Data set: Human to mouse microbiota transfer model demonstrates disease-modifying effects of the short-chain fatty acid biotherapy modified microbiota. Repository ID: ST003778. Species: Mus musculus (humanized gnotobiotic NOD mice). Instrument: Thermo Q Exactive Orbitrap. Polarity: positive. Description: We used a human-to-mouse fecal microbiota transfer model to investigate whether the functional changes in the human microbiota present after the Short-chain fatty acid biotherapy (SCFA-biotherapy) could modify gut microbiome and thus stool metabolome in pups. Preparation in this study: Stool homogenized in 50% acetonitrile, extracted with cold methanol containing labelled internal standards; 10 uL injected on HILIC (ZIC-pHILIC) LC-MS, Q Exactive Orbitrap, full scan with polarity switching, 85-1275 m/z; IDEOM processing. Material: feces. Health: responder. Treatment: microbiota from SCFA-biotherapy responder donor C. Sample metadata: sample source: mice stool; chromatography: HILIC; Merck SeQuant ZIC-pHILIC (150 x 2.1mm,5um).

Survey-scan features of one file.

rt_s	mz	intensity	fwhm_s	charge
292	350.1733	1.4e6	13	-
292	324.1928	1.4e6	6	-
292	378.1719	1.3e6	11	-
292	354.2033	1.3e6	6	-
292	367.2101	1.3e6	18	-
292	433.2674	1.2e6	5	-
292	407.1825	1.2e6	35	-
292	275.1861	1.2e6	7	-
292	350.2077	1.2e6	11	-
292	300.1801	1.2e6	25	-
292	285.1824	1.1e6	5	-
292	496.3053	1.1e6	5	-
292	255.1591	1.1e6	42	-
292	249.1855	1.0e6	19	-
292	404.2641	1.0e6	23	-
293	347.2434	4.6e6	7	-
293	364.2699	4.1e6	6	-
293	542.2721	3.9e6	8	1
293	302.2088	3.8e6	11	1
293	265.1555	3.6e6	12	-
293	397.1981	3.3e6	6	-
293	227.1286	3.1e6	10	-
293	336.1928	2.5e6	8	-
293	181.0864	2.5e6	9	-
293	611.2663	2.4e6	7	1
293	345.2280	2.1e6	9	-
293	245.1388	2.0e6	8	-
293	364.1881	1.9e6	11	-
293	338.1731	1.9e6	6	-
293	573.3255	1.9e6	6	-
293	328.1880	1.9e6	8	-
293	360.1583	1.9e6	10	-
293	325.2009	1.7e6	12	-
293	442.1997	1.7e6	15	-
293	340.1880	1.7e6	17	-
293	307.1659	1.6e6	12	-
293	444.2128	1.5e6	13	-
293	410.1640	1.4e6	6	-
293	343.2115	1.3e6	15	-
293	307.1905	1.3e6	35	-
293	257.1753	1.3e6	13	-
293	237.1490	1.2e6	35	-
293	245.1502	1.2e6	44	-
293	381.1666	1.2e6	10	-
293	426.1974	1.2e6	13	-
293	235.1334	1.1e6	9	-
293	354.1690	1.0e6	11	-
293	273.1700	1.0e6	18	-
293	244.1550	1.0e6	5	-
294	425.2395	3.4e6	7	-
294	452.2398	2.9e6	7	-
294	367.1871	2.3e6	6	-
294	535.2776	2.0e6	8	-
294	495.2469	1.5e6	9	-
294	195.1386	1.4e6	15	-
294	423.2240	1.3e6	14	-
294	191.0850	1.3e6	25	-
294	491.2496	1.2e6	7	-
294	288.1805	1.1e6	6	-
294	351.1923	1.1e6	5	-
294	409.1977	1.1e6	15	-
294	361.2218	9.6e5	6	-
295	359.2291	4.3e6	9	-
295	479.2146	3.7e6	21	-
295	378.2490	3.5e6	7	-
295	358.1983	3.3e6	21	1
295	395.1811	3.1e6	16	-
295	296.1617	2.5e6	13	-
295	431.2156	2.3e6	10	-
295	337.1765	2.1e6	21	-
295	380.2647	1.7e6	17	-
295	213.1241	1.6e6	8	-
295	442.1652	1.6e6	24	-
295	348.1571	1.4e6	9	-
295	275.1613	1.3e6	14	-
295	470.2296	1.3e6	18	-
295	352.1877	1.2e6	5	-
295	406.2050	1.2e6	9	-
295	305.1501	1.2e6	29	-
295	232.0974	1.1e6	13	-
295	416.2233	1.1e6	10	-
295	293.1243	1.1e6	7	-
295	151.0757	1.1e6	22	-
295	299.1614	9.8e5	30	-
295	417.1724	9.7e5	18	-
296	369.1654	5.1e6	13	-
296	391.2094	4.5e6	11	-
296	467.2512	3.9e6	8	-
296	425.1920	3.6e6	15	-
296	401.2053	1.7e6	15	-
296	334.1288	1.5e6	39	-
296	314.1719	1.3e6	18	-
296	363.2383	1.3e6	13	-
296	465.2344	1.2e6	13	-
296	437.1940	1.1e6	8	-
296	405.1693	1.0e6	26	-
297	326.1729	4.5e6	15	-
297	389.2043	4.0e6	13	-
297	240.1235	3.9e6	78	-
297	209.1179	2.9e6	12	-
297	222.1131	2.8e6	17	-
297	320.1621	2.5e6	16	-
297	518.2618	2.4e6	10	-
297	389.1718	2.4e6	11	-
297	344.1832	2.2e6	11	-
297	318.2034	2.0e6	12	-
297	408.2130	1.9e6	42	-
297	479.2503	1.9e6	10	-
297	347.1605	1.7e6	13	-
297	383.1929	1.7e6	23	-
297	267.1593	1.7e6	27	-
297	322.1778	1.7e6	22	-
297	339.1554	1.6e6	31	-
297	293.1501	1.4e6	37	-
297	348.1776	1.4e6	14	-
297	423.1799	1.4e6	26	-
297	307.1296	1.4e6	15	-
297	453.2375	1.2e6	24	-
297	578.2805	1.1e6	14	-
297	509.2627	1.1e6	6	-
297	390.1749	1.0e6	5	-
297	607.3102	1.0e6	6	-
298	318.1671	3.1e6	20	-
298	269.1508	2.2e6	22	-
298	323.1602	2.1e6	25	-
298	244.2019	1.6e6	14	-
298	230.0849	1.6e6	9	-
298	291.1460	1.1e6	8	-
298	450.1764	1.0e6	11	-
298	375.1557	1.0e6	27	-
299	395.3005	1.7e6	17	-
299	298.1477	1.6e6	10	-
299	333.1449	1.5e6	27	-
299	308.1493	1.3e6	59	-
299	370.1684	1.2e6	21	-
299	204.1236	1.1e6	12	-
299	372.1111	1.1e6	11	-
299	242.1141	2.6e6	16	-
299	249.1266	2.0e6	18	-
299	320.1128	1.6e6	15	-
299	329.1510	1.3e6	21	-
299	345.2125	1.1e6	18	-
299	257.1502	1.0e6	28	-
299	335.1250	1.0e6	17	-
300	240.0694	1.7e6	18	-
300	239.1500	1.0e6	36	-
301	276.1811	3.1e6	23	-
301	309.1585	1.9e6	37	-
301	401.1414	1.3e6	24	-
301	480.2165	1.1e6	15	-
301	332.1136	1.1e6	9	-
301	278.1387	9.7e5	22	-
301	343.1877	9.7e5	24	-
302	337.1393	1.8e6	23	-
302	273.1239	1.7e6	17	-
302	283.1290	1.6e6	31	-
302	324.1436	1.4e6	14	-
302	231.1347	9.7e5	22	-
303	306.1488	5.3e6	18	-
303	239.1394	3.7e6	24	-
303	254.1139	2.2e6	19	-
303	261.1451	1.8e6	23	-
303	266.1389	1.7e6	25	-
303	413.2044	1.1e6	20	-
303	306.0976	1.0e6	43	-
304	295.1657	4.6e6	45	-
304	188.1287	3.3e6	50	-
304	329.1146	1.3e6	43	-
304	241.1438	1.2e6	35	-
304	431.3164	1.1e6	37	-
304	396.3098	1.1e6	18	-
304	338.1592	1.0e6	21	-
305	325.1384	2.6e6	19	-
305	344.1298	1.2e6	18	-
307	367.1499	1.7e6	24	-
307	332.1498	1.1e6	36	-
307	247.1545	1.1e6	45	-
308	300.1569	2.0e6	27	-
308	658.1986	1.9e6	27	-
308	206.0842	1.8e6	25	-
308	326.2079	1.2e6	29	-
309	210.1130	4.9e6	24	-
309	448.2197	1.1e6	18	-
309	271.1540	9.8e5	25	-
309	197.1179	9.7e5	33	-
309	377.2670	1.8e6	26	-
309	427.2195	1.6e6	23	-
309	232.1548	1.5e6	26	-
309	288.1928	1.5e6	29	-
309	379.1522	1.1e6	32	-
309	229.1819	1.0e6	48	-
310	229.1551	4.8e6	74	-
310	310.2745	3.1e6	59	-
310	375.1895	1.6e6	25	-
310	312.1581	1.5e6	38	-
310	330.2033	1.5e6	27	-
310	413.3784	1.3e6	38	-
310	277.1179	1.1e6	29	-
310	348.1445	1.0e6	19	-
311	304.2121	2.9e6	23	-
311	377.1703	2.6e6	40	-
311	306.1333	2.5e6	56	-
311	274.1767	1.0e6	24	-
312	309.0869	4.2e6	46	-
312	327.1554	2.6e6	31	-
312	353.1703	2.2e6	35	-
312	300.1929	1.5e6	21	-
312	366.1551	1.4e6	44	-
312	253.1435	1.3e6	36	-
312	359.1815	1.1e6	51	-
312	258.0795	1.1e6	28	-
312	397.1769	1.0e6	28	-
312	247.1297	9.7e5	11	-
312	393.1673	9.6e5	10	-
313	243.1343	1.4e6	75	-
313	287.1247	1.0e6	24	-
314	377.1925	1.9e6	22	-
314	248.1861	1.5e6	25	-
314	296.1489	1.3e6	75	-
314	369.1778	1.3e6	12	-
314	429.3731	1.2e6	25	-
314	472.3513	1.1e6	53	-
314	492.2370	1.0e6	17	-
314	460.3868	1.0e6	55	-
315	170.1180	1.6e6	32	-
315	304.1879	1.2e6	45	-
315	304.1522	1.1e6	24	-
315	411.3625	1.1e6	39	-
315	215.1396	9.9e5	61	-
315	480.2790	9.6e5	30	-
316	324.1584	3.1e6	37	-
316	338.1231	1.6e6	19	-
316	917.7591	9.7e5	19	-
317	394.1976	1.4e6	55	-
318	556.1560	1.6e6	20	-
318	297.1582	1.6e6	16	-
318	285.1457	1.4e6	39	-
319	624.4474	1.6e6	23	-
319	133.1014	1.4e6	65	-
319	299.1723	1.2e6	12	-
319	224.1285	1.1e6	98	-
320	439.3576	4.6e6	55	1
320	423.3626	4.3e6	55	-
320	383.3311	9.7e5	7	-
321	246.1704	5.3e6	57	-
321	455.3524	4.5e6	59	1
321	471.3475	3.0e6	52	-
321	105.0548	1.7e6	38	-
321	282.1332	1.5e6	93	-
321	191.0920	1.4e6	62	-
321	476.4109	1.3e6	56	-
321	209.1543	1.2e6	25	-
321	228.1598	1.2e6	57	-
321	276.1226	9.9e5	44	-
322	263.1030	1.6e6	45	-
324	639.3244	2.4e6	10	-
324	362.1716	1.3e6	6	-
324	325.1560	1.2e6	48	-
324	330.1678	1.1e6	33	-
324	328.2230	9.9e5	6	-
325	274.1076	1.5e6	48	-
325	541.2670	1.0e6	9	-
326	332.1825	2.0e6	14	-
326	278.1024	1.6e6	78	-
326	283.0878	1.4e6	17	-
326	338.1732	1.3e6	8	-
326	373.2746	1.1e6	14	-
326	348.1573	9.9e5	7	-
326	329.1710	9.8e5	65	-
326	213.1491	9.6e5	34	-
327	397.1983	1.6e6	10	-
327	212.1371	1.6e6	33	-
327	316.1532	1.3e6	43	-
327	389.2035	1.0e6	11	-
327	290.1027	9.8e5	5	-
327	244.2019	9.7e5	7	-
327	230.0846	9.6e5	18	-
328	344.1311	1.0e6	44	-
328	291.1465	9.7e5	8	-
329	336.1922	1.2e6	9	-
329	298.1474	1.2e6	15	-
329	212.1282	9.7e5	14	-
329	556.2990	2.9e6	15	1
329	242.1141	2.2e6	9	-
329	359.2292	1.6e6	11	-
329	309.1442	1.3e6	71	-
329	273.1237	1.2e6	9	-
329	241.1436	1.1e6	15	-
329	307.1285	1.1e6	17	-
329	444.2104	1.0e6	47	-
329	167.1071	9.8e5	54	-
329	368.1337	9.8e5	13	-
329	364.1866	9.6e5	5	-
330	310.0912	1.7e6	47	-
330	265.1186	1.6e6	55	-
330	240.0695	1.6e6	6	-
330	247.1295	1.2e6	38	-
331	195.1231	3.3e6	15	-
331	279.1350	3.0e6	73	-
331	267.1340	2.2e6	107	-
331	350.1231	1.9e6	12	-
331	315.1557	9.9e5	26	-
332	292.1179	2.3e6	71	-
332	238.1078	2.1e6	107	-
332	316.1383	1.5e6	48	-
332	181.0501	1.2e6	45	-
332	228.0693	1.2e6	60	-
332	87.0442	1.2e6	51	-
332	144.0659	1.1e6	51	-
333	312.1432	1.1e6	55	-
334	241.0711	4.0e6	69	-
334	264.1234	1.6e6	77	-
334	325.0918	1.3e6	60	-
334	148.0971	1.2e6	61	-
334	246.0977	1.1e6	42	-
334	331.0815	1.0e6	33	-
335	248.0922	1.6e6	59	-
335	192.0687	1.1e6	45	-
336	265.0974	2.5e6	48	-
336	364.1393	1.7e6	49	-
336	284.1254	1.4e6	55	-
336	314.1377	1.1e6	34	-
336	381.1660	1.1e6	5	-
336	132.1021	1.0e6	28	-
337	424.3661	1.6e6	41	-
338	459.3826	3.0e6	64	-
338	269.1136	2.4e6	23	-
338	222.0766	2.4e6	64	-
338	121.0650	1.7e6	49	-
338	488.3743	1.0e6	51	-
339	240.0871	1.9e6	25	-
339	262.1652	1.9e6	44	-
339	217.0642	1.0e6	48	-
339	168.0659	9.7e5	15	-
341	276.0874	1.0e6	39	-
342	198.0766	1.8e6	65	-
342	104.0707	1.1e6	76	-
342	154.0866	1.1e6	98	-
342	217.0978	1.1e6	44	-
343	171.1132	3.0e6	85	-
343	303.1349	1.3e6	59	-
344	255.0872	4.4e6	84	-
344	262.1077	1.7e6	62	-
344	437.3420	1.1e6	44	-
344	334.0896	1.0e6	10	-
344	239.1027	1.0e6	57	-
345	475.3783	1.5e6	33	-
346	255.0378	1.4e6	14	-
346	365.1414	1.3e6	56	-
347	491.3735	3.2e6	59	-
347	204.1236	1.4e6	30	-
348	473.3630	4.3e6	62	1
348	508.4006	2.0e6	53	1
348	558.4523	1.8e6	53	1
348	226.0826	1.5e6	91	-
348	431.2773	1.4e6	9	-
348	100.0693	1.3e6	20	-
348	171.0656	1.2e6	65	-
348	213.0752	1.1e6	39	-
350	168.1234	1.1e6	40	-
350	492.3763	1.1e6	49	-
350	319.1283	1.3e6	86	-
351	389.1702	1.5e6	9	-
351	230.0847	1.0e6	14	-
352	302.2080	1.3e6	5	-
352	336.1918	1.2e6	5	-
352	232.0974	1.1e6	17	-
352	291.1457	1.1e6	4	-
352	397.1982	1.1e6	6	-
353	355.1863	2.8e6	10	-
353	240.0692	1.5e6	10	-
353	208.0974	1.4e6	71	-
353	359.2293	1.1e6	14	-
353	578.2801	1.0e6	4	-
353	245.1388	1.0e6	47	-
354	253.0711	4.8e6	85	-
354	556.2986	3.6e6	9	1
354	296.1127	2.8e6	61	-
354	369.1647	2.6e6	6	-
354	280.1177	2.2e6	90	-
354	260.1132	1.8e6	31	-
354	391.2082	1.7e6	11	-
354	273.1233	1.3e6	10	-
354	368.1337	1.1e6	43	-
354	298.1474	1.0e6	7	-
355	400.1389	4.4e6	68	-
355	196.0973	2.9e6	86	-
355	242.1138	2.2e6	14	-
355	184.0973	1.8e6	26	-
355	298.1283	1.7e6	98	-
355	318.1668	1.2e6	17	-
355	250.1077	1.1e6	17	-
355	269.1618	1.1e6	55	-
355	394.1497	9.8e5	25	-
356	233.1499	3.6e6	65	-
356	256.1182	2.9e6	86	-
356	258.1339	2.6e6	65	-
356	252.1234	2.0e6	54	-
356	336.1437	2.0e6	9	-
356	116.0708	1.9e6	85	-
